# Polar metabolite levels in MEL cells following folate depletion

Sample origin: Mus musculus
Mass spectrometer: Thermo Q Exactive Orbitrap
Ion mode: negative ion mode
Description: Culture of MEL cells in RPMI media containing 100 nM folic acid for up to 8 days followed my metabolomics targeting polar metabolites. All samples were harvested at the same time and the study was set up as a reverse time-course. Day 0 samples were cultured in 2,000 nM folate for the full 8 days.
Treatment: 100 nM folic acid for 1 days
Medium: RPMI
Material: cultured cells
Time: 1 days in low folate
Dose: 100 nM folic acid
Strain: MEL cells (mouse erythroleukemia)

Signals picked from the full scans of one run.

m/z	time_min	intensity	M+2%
97.984	19.97	1.0e5	-
256.871	19.97	9.8e4	-
434.738	19.97	9.3e4	-
888.473	19.97	8.4e4	-
497.716	19.97	5.7e4	-
598.732	19.97	5.2e4	-
100.965	19.97	4.9e4	-
836.542	19.97	4.6e4	-
120.962	19.97	4.1e4	-
159.966	19.97	4.0e4	-
814.560	19.97	3.5e4	-
972.457	19.97	3.0e4	-
160.894	19.97	2.8e4	-
118.964	20.00	3.4e5	-
199.909	20.00	2.5e5	-
156.920	20.00	1.3e5	-
200.910	20.00	1.2e5	-
134.971	20.00	1.1e5	-
252.893	20.00	1.0e5	-
116.994	20.00	8.9e4	-
392.787	20.00	8.5e4	-
434.796	20.00	8.2e4	-
236.878	20.00	6.0e4	-
852.516	20.00	5.7e4	-
303.827	20.00	5.5e4	-
316.850	20.00	4.3e4	-
174.916	20.00	4.2e4	-
926.429	20.00	4.1e4	-
295.830	20.00	3.4e4	-
84.009	20.02	5.1e5	-
116.963	20.02	4.1e5	-
116.965	20.02	2.3e5	-
334.840	20.02	1.8e5	-
301.829	20.02	1.4e5	-
154.910	20.02	9.8e4	-
336.836	20.02	6.9e4	-
357.796	20.02	6.0e4	-
190.036	20.02	5.3e4	-
912.452	20.02	5.0e4	-
390.806	20.02	4.7e4	-
790.515	20.02	4.6e4	-
161.004	20.02	3.1e4	-
154.967	20.02	3.1e4	-
114.926	20.02	2.8e4	-
478.744	20.02	2.8e4	-
254.864	20.05	2.5e5	-
116.917	20.05	9.7e4	-
266.893	20.05	4.3e4	-
928.427	20.05	3.8e4	-
154.852	20.05	2.8e4	-
314.852	20.07	2.1e5	-
340.831	20.07	1.1e5	-
256.862	20.07	4.8e4	-
370.807	20.07	4.4e4	-
116.969	20.07	3.7e4	-
176.939	20.10	6.3e4	-
158.951	20.10	3.1e4	-
258.885	20.10	2.6e4	-
310.795	20.10	2.5e4	-
172.918	20.12	4.4e5	-
336.811	20.12	1.3e5	-
117.003	20.12	7.0e4	-
116.929	20.12	6.6e4	-
99.009	20.14	1.5e5	-
202.919	20.14	9.0e4	-
754.561	20.14	3.4e4	-
113.000	20.14	3.3e4	-
210.927	20.17	8.8e4	-
84.009	20.19	3.6e5	-
194.950	20.19	1.3e5	-
120.973	20.22	4.5e5	-
161.945	20.24	5.0e4	-
156.920	20.24	4.4e4	-
125.900	20.29	3.7e4	-
192.916	20.29	2.7e4	-
235.122	20.32	3.5e4	-
602.679	20.37	2.6e4	-
520.732	20.37	2.5e4	-
90.972	20.44	4.0e5	-
162.941	20.49	3.3e4	-
84.009	20.52	3.6e5	-
382.820	20.57	8.0e4	-
448.792	20.59	4.9e4	-
90.972	20.62	3.9e5	-
116.929	20.70	2.5e5	-
110.025	20.70	1.9e5	-
111.009	20.75	1.8e5	-
